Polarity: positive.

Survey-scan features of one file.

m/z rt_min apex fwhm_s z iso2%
152.981 12.82 6.1e0 3 - -
145.956 12.83 3.2e1 9 - -
109.970 12.83 1.3e1 4 - -
163.991 12.83 1.3e1 5 - -
108.517 12.83 4.1e0 5 - -
188.966 12.83 3.0e0 3 - -
101.506 12.83 1.6e1 4 - -
489.284 12.83 9.0e0 4 - -
113.015 12.84 3.9e1 12 - -
130.971 12.86 2.6e1 5 - -
225.888 12.87 7.1e0 8 - -
293.885 12.87 7.1e0 6 - -
138.969 12.89 1.6e1 3 - -
108.022 12.89 1.4e1 13 - -
167.988 12.89 1.0e1 5 - -
420.809 12.89 7.1e0 6 - -
271.926 12.89 3.3e0 4 - -
158.964 12.89 5.6e1 3 - -
260.886 12.89 1.1e1 5 - -
660.635 12.89 4.1e0 5 - -
109.013 12.89 3.0e0 3 - -
313.914 12.90 1.4e1 8 - -
117.960 12.90 1.4e1 3 - -
112.480 12.90 5.1e0 4 - -
111.521 12.91 6.8e1 26 - -
114.016 12.91 9.5e0 12 - -
272.883 12.91 7.1e0 4 - -
112.518 12.92 3.7e1 16 - -
128.956 12.92 3.5e1 4 - -
159.985 12.92 1.1e1 4 - -
126.971 12.93 2.7e1 6 - -
125.964 12.93 2.3e1 8 - -
140.999 12.94 5.3e1 4 - -
138.967 12.94 1.6e1 3 - -
158.967 12.94 6.8e1 9 - -
130.971 12.94 2.5e1 4 - -
115.966 12.96 4.6e1 9 - -
286.925 12.96 1.1e1 3 - -
153.997 12.96 8.1e0 4 - -
112.113 12.96 3.0e0 4 - -
213.888 12.97 1.1e1 6 - -
438.358 12.97 5.1e0 3 - -
579.553 12.98 3.0e0 3 - -
165.986 12.99 5.8e1 8 - -
108.958 13.00 1.6e1 3 - -
127.968 13.00 6.4e0 6 - -
114.082 13.00 5.0e0 5 - -
186.977 13.00 5.6e1 10 - -
101.069 13.01 2.3e1 5 - -
124.960 13.01 1.5e1 8 - -
126.976 13.01 1.5e1 4 - -
260.889 13.01 1.0e1 5 - -
188.975 13.02 6.1e0 5 - -
223.994 13.03 6.5e1 7 - -
112.517 13.03 3.6e1 4 - -
178.995 13.04 2.5e1 5 - -
149.991 13.04 1.6e1 4 - -
101.506 13.04 7.7e0 3 - -
100.011 13.05 2.6e1 26 - -
149.014 13.05 4.2e0 6 - -
195.994 13.05 2.7e1 4 - -
149.987 13.05 1.5e1 4 - -
110.531 13.05 4.1e0 3 - -
109.521 13.06 8.9e0 5 - -
111.518 13.07 5.7e1 14 - -
151.979 13.10 1.5e1 5 - -
102.088 13.10 9.0e0 3 - -
114.969 13.10 7.1e0 3 - -
143.963 13.11 7.2e1 7 - -
158.964 13.11 5.6e1 4 - -
110.521 13.11 1.2e1 4 - -
149.994 13.11 1.9e1 4 - -
139.021 13.11 1.0e1 5 - -
109.532 13.11 3.0e0 5 - -
595.366 13.12 1.2e1 5 - -
341.298 13.13 1.7e1 5 - -
124.965 13.15 2.3e1 3 - -
181.994 13.15 7.1e0 3 - -
271.922 13.15 5.8e0 6 - -
223.994 13.16 6.9e1 6 - -
113.016 13.16 3.5e1 8 - -
149.951 13.16 9.5e0 5 - -
125.968 13.17 3.2e1 2 - -
137.967 13.18 3.8e1 10 - -
303.892 13.18 1.0e1 7 - -
101.071 13.19 1.8e1 5 - -
385.311 13.19 1.6e1 3 - -
241.892 13.20 5.0e1 5 - -
145.958 13.20 3.4e1 5 - -
108.962 13.20 1.6e1 6 - -
143.966 13.21 8.1e1 5 - -
158.968 13.21 5.8e1 2 - -
241.886 13.21 5.3e1 4 - -
546.386 13.21 1.4e1 4 - -
363.305 13.21 7.5e0 6 - -
284.910 13.22 2.4e1 4 - -
256.912 13.22 1.8e1 6 - -
117.969 13.22 1.8e1 5 - -
113.966 13.22 6.3e1 16 - -
109.026 13.23 6.6e0 4 - -
181.981 13.23 4.4e0 4 - -
100.508 13.24 8.8e1 54 - -
243.893 13.24 5.3e1 7 - -
101.009 13.24 1.6e1 2 - -
114.016 13.24 1.2e1 5 - -
142.994 13.25 2.0e1 4 - -
172.972 13.25 1.3e1 3 - -
127.984 13.25 5.1e0 4 - -
110.018 13.27 6.6e1 40 - -
149.016 13.27 6.1e0 4 - -
128.954 13.27 2.8e1 4 - -
928.210 13.27 4.1e0 5 - -
111.524 13.28 6.5e1 6 - -
112.520 13.28 4.2e1 11 - -
130.965 13.28 1.5e1 6 - -
139.021 13.28 6.1e0 4 - -
113.018 13.29 3.3e1 7 - -
113.519 13.29 7.3e0 7 - -
155.994 13.29 5.2e0 5 - -
111.520 13.31 5.6e1 4 - -
108.513 13.32 5.1e0 6 - -
125.966 13.33 2.4e1 5 - -
155.977 13.33 1.7e1 5 - -
111.973 13.33 1.2e1 4 - -
245.892 13.33 2.0e1 4 - -
110.519 13.33 1.0e1 8 - -
562.509 13.33 7.1e0 4 - -
634.629 13.34 9.7e0 3 - -
100.088 13.34 6.1e0 2 - -
143.963 13.35 8.5e1 9 - -
126.968 13.35 1.1e1 5 - -
604.652 13.35 3.0e0 4 - -
223.993 13.36 7.7e1 10 - -
154.973 13.37 7.8e1 5 - -
156.997 13.37 1.9e1 5 - -
244.889 13.37 1.1e1 4 - -
341.254 13.37 9.1e0 4 - -
147.971 13.37 7.1e0 4 - -
267.901 13.37 5.1e0 4 - -
186.975 13.38 6.9e1 5 - -
160.990 13.38 8.4e0 5 - -
102.089 13.38 6.1e0 5 - -
114.974 13.38 6.1e0 4 - -
101.506 13.39 1.3e1 8 - -
284.905 13.40 1.5e1 6 - -
100.962 13.40 9.0e0 4 - -
165.985 13.41 5.3e1 9 - -
187.987 13.44 1.0e1 4 - -
149.015 13.44 6.1e0 3 - -
241.883 13.44 4.7e1 6 - -
158.964 13.44 4.4e1 4 - -
113.967 13.45 5.2e1 12 - -
158.968 13.45 4.7e1 10 - -
146.975 13.45 1.0e1 5 - -
151.984 13.46 1.3e1 5 - -
243.883 13.47 4.9e1 10 - -
112.516 13.47 4.2e1 12 - -
169.981 13.47 9.3e0 5 - -
108.960 13.48 1.9e1 14 - -
554.547 13.48 5.1e0 4 - -
145.959 13.49 3.9e1 12 - -
101.966 13.49 7.4e0 9 - -
110.016 13.49 4.9e1 4 - -
140.952 13.50 2.8e1 7 - -
126.970 13.50 1.6e1 3 - -
246.860 13.50 6.7e0 5 - -
143.966 13.51 7.2e1 7 - -
154.972 13.51 6.5e1 3 - -
109.519 13.51 7.1e0 5 - -
109.977 13.52 6.1e0 4 - -
223.993 13.53 8.7e1 7 - -
102.503 13.54 7.1e0 5 - -
243.891 13.54 4.2e1 7 - -
509.281 13.54 3.5e1 5 - -
117.957 13.55 1.4e1 7 - -
110.967 13.56 1.1e1 5 - -
100.009 13.57 1.9e1 4 - -
108.020 13.58 1.4e1 7 - -
113.961 13.59 4.9e1 4 - -
115.968 13.59 4.1e1 11 - -
101.073 13.59 2.9e1 6 - -
153.960 13.59 2.0e1 5 - -
169.978 13.59 9.1e0 7 - -
658.618 13.59 8.1e0 7 - -
115.965 13.60 3.8e1 7 - -
178.999 13.60 2.0e1 5 - -
602.542 13.60 8.1e0 3 - -
165.992 13.60 4.1e1 3 - -
114.014 13.60 9.1e0 7 - -
111.712 13.61 4.1e0 4 - -
130.968 13.62 1.2e1 5 - -
102.032 13.62 8.8e0 5 - -
100.508 13.64 8.1e1 29 - -
151.977 13.65 7.1e0 5 - -
110.515 13.65 6.1e0 3 - -
140.995 13.65 5.9e1 8 - -
153.988 13.65 1.3e1 4 - -
482.426 13.65 1.1e1 6 - -
566.556 13.65 8.1e0 4 - -
140.961 13.66 2.8e1 8 - -
100.007 13.66 2.1e1 4 - -
110.975 13.67 9.7e0 4 - -
165.990 13.69 5.1e1 3 - -
113.015 13.69 4.1e1 20 - -
125.966 13.69 2.4e1 6 - -
452.415 13.70 1.3e1 4 - -
354.925 13.70 1.3e1 4 - -
614.508 13.70 1.3e1 4 - -
256.919 13.71 2.0e1 3 - -
133.938 13.71 7.4e0 3 - -
113.965 13.71 4.4e1 8 - -
112.516 13.71 3.9e1 4 - -
128.954 13.71 1.6e1 5 - -
574.531 13.71 1.2e1 6 - -
126.964 13.72 1.4e1 4 - -
100.957 13.74 1.5e1 6 - -
165.988 13.75 4.0e1 6 - -
606.608 13.75 1.4e1 6 - -
564.524 13.75 1.3e1 5 - -
151.983 13.75 7.1e0 3 - -
188.974 13.76 7.6e0 7 - -
143.965 13.77 8.2e1 16 - -
144.990 13.77 3.0e1 5 - -
137.962 13.77 2.1e1 5 - -
531.377 13.77 7.1e0 3 - -
111.935 13.77 5.1e0 3 - -
623.683 13.77 5.1e0 3 - -
101.069 13.78 2.5e1 13 - -
109.514 13.78 5.1e0 4 - -
143.962 13.79 5.7e1 6 - -
636.637 13.79 1.4e1 3 - -
163.995 13.80 1.1e1 4 - -
112.519 13.81 4.2e1 9 - -
100.015 13.81 2.1e1 9 - -
114.017 13.81 1.5e1 9 - -
156.992 13.81 1.5e1 4 - -
492.448 13.81 9.1e0 4 - -
186.976 13.82 5.2e1 4 - -
113.968 13.82 3.4e1 3 - -
610.617 13.82 1.1e1 6 - -
546.513 13.82 8.4e0 9 - -
536.473 13.83 1.1e1 5 - -
112.971 13.83 9.3e0 7 - -
163.985 13.83 7.1e0 5 - -
495.798 13.83 5.1e0 6 - -
565.560 13.84 1.2e1 3 - -
658.533 13.84 1.0e1 5 - -
632.598 13.84 7.1e0 6 - -
438.378 13.85 1.5e1 7 - -
374.825 13.85 5.1e0 5 - -
102.028 13.86 6.4e0 4 - -
112.515 13.87 3.6e1 4 - -
117.956 13.87 1.2e1 3 - -
115.965 13.87 4.7e1 22 - -
113.015 13.87 4.1e1 5 - -
108.965 13.87 1.4e1 4 - -
660.648 13.87 1.1e1 2 - -
140.952 13.88 2.3e1 5 - -
163.990 13.88 1.1e1 5 - -
243.881 13.89 4.5e1 3 - -
144.978 13.89 2.6e1 5 - -
341.283 13.89 1.4e1 3 - -
185.995 13.89 1.3e1 6 - -
592.589 13.90 1.4e1 4 - -
518.474 13.90 1.3e1 5 - -
113.964 13.91 4.0e1 10 - -
174.954 13.92 7.1e0 4 - -
138.980 13.93 3.1e1 4 - -
284.910 13.93 2.4e1 6 - -
137.965 13.93 3.9e1 3 - -
158.964 13.93 3.9e1 5 - -
578.557 13.93 2.4e1 5 - -
223.990 13.94 9.8e1 4 - -
178.991 13.95 2.3e1 5 - -
110.019 13.96 5.3e1 12 - -
632.610 13.96 1.8e1 2 - -
101.005 13.96 1.3e1 7 - -
101.014 13.97 1.4e1 6 - -
282.909 13.98 1.4e1 5 - -
124.952 13.98 8.1e0 5 - -
128.960 13.99 1.1e1 5 - -
140.951 14.00 1.7e1 6 - -
110.974 14.00 1.2e1 2 - -
158.970 14.01 4.1e1 5 - -
100.960 14.01 1.3e1 4 - -
466.443 14.02 2.1e1 6 - -
224.995 14.03 2.4e1 5 - -
126.981 14.03 1.0e1 5 - -
508.473 14.03 1.0e1 5 - -
180.958 14.03 8.9e0 4 - -
102.030 14.03 5.1e0 4 - -
256.909 14.04 2.2e1 7 - -
522.490 14.04 1.1e1 4 - -
111.521 14.04 7.4e1 42 - -
481.438 14.05 8.1e0 4 - -
314.893 14.05 6.1e0 4 - -
100.011 14.06 3.0e1 13 - -
138.974 14.06 2.2e1 8 - -
101.506 14.06 1.6e1 5 - -
661.653 14.06 1.2e1 5 - -
149.991 14.06 1.0e1 6 - -
110.015 14.07 3.7e1 5 - -
108.965 14.07 9.4e0 4 - -
100.954 14.08 1.1e1 7 - -
674.659 14.08 8.1e0 4 - -
245.890 14.09 2.0e1 6 - -
143.961 14.09 7.9e1 10 - -
260.901 14.09 7.9e0 3 - -
133.930 14.09 7.3e0 3 - -
124.958 14.10 8.1e0 4 - -
154.975 14.11 5.0e1 13 - -
113.018 14.11 4.4e1 16 - -
566.563 14.11 2.3e1 5 - -
111.519 14.12 7.1e1 5 - -
141.992 14.12 4.5e1 4 - -
142.992 14.12 3.0e1 9 - -
702.542 14.12 1.2e1 3 - -
456.463 14.12 1.0e1 4 - -
636.663 14.12 7.8e0 5 - -
223.989 14.13 8.5e1 7 - -
140.959 14.13 1.9e1 3 - -
291.884 14.13 1.2e1 5 - -
155.976 14.14 1.1e1 6 - -
139.022 14.14 5.5e0 7 - -
156.991 14.15 2.4e1 3 - -
663.457 14.15 1.4e1 5 - -
688.692 14.15 7.1e0 4 - -
144.984 14.16 1.9e1 5 - -
101.507 14.16 1.4e1 6 - -
115.964 14.17 3.5e1 3 - -
465.402 14.17 1.1e1 4 - -
165.993 14.18 3.8e1 8 - -
658.635 14.18 1.5e1 4 - -
656.606 14.18 8.1e0 5 - -
538.526 14.20 2.7e1 4 - -
117.967 14.20 1.6e1 4 - -
100.953 14.20 9.6e0 5 - -
140.948 14.20 1.6e1 4 - -
166.995 14.21 6.1e0 5 - -
540.562 14.22 2.0e1 4 - -
618.596 14.22 1.3e1 3 - -
124.965 14.23 1.4e1 2 - -
126.959 14.23 5.1e0 3 - -
223.994 14.24 9.2e1 19 - -
112.517 14.24 4.6e1 12 - -
101.068 14.24 2.7e1 5 - -
510.484 14.25 1.9e1 5 - -
113.517 14.26 6.1e0 3 - -
101.006 14.26 1.1e1 4 - -
108.021 14.26 9.5e0 6 - -
531.380 14.27 2.5e1 5 - -
125.973 14.27 2.3e1 4 - -
186.978 14.28 6.0e1 9 - -
114.016 14.28 1.2e1 8 - -
103.958 14.28 8.1e0 3 - -
141.987 14.29 6.0e1 4 - -
100.009 14.29 1.8e1 6 - -
154.971 14.30 3.3e1 2 - -
242.885 14.30 1.3e1 2 - -
644.604 14.30 9.1e0 6 - -
634.644 14.31 1.3e1 5 - -
500.500 14.31 8.1e0 5 - -
111.519 14.31 6.6e1 12 - -
554.552 14.31 2.1e1 3 - -
274.896 14.31 1.7e1 7 - -
535.515 14.31 1.0e1 4 - -
166.996 14.31 8.2e0 4 - -
578.576 14.32 3.1e1 5 - -
100.013 14.32 2.7e1 11 - -
113.965 14.32 2.7e1 4 - -
532.491 14.32 1.9e1 8 - -
498.500 14.32 1.4e1 3 - -
656.581 14.32 1.0e1 6 - -
496.476 14.33 3.1e1 7 - -
569.575 14.33 8.6e0 4 - -
113.016 14.34 4.2e1 11 - -
100.958 14.34 8.1e0 5 - -
648.609 14.35 1.7e1 4 - -
102.031 14.35 6.1e0 9 - -
568.577 14.36 2.5e1 5 - -
114.078 14.36 7.1e0 5 - -
614.542 14.37 1.3e1 5 - -
110.523 14.37 9.5e0 5 - -
138.979 14.37 3.3e1 2 - -
143.963 14.38 8.1e1 13 - -
113.965 14.38 2.5e1 7 - -
399.306 14.39 3.0e1 6 - -
470.476 14.40 1.6e1 6 - -
534.503 14.42 2.8e1 5 - -
178.997 14.42 2.0e1 3 - -
101.006 14.42 1.6e1 7 - -
141.980 14.42 8.2e1 7 - -
158.965 14.42 3.0e1 7 - -
537.173 14.42 2.8e1 5 - -
101.066 14.42 2.2e1 6 - -
112.515 14.43 3.4e1 3 - -
608.595 14.43 2.2e1 4 - -
117.962 14.43 1.3e1 5 - -
596.587 14.45 1.7e1 3 - -
282.916 14.45 1.6e1 3 - -
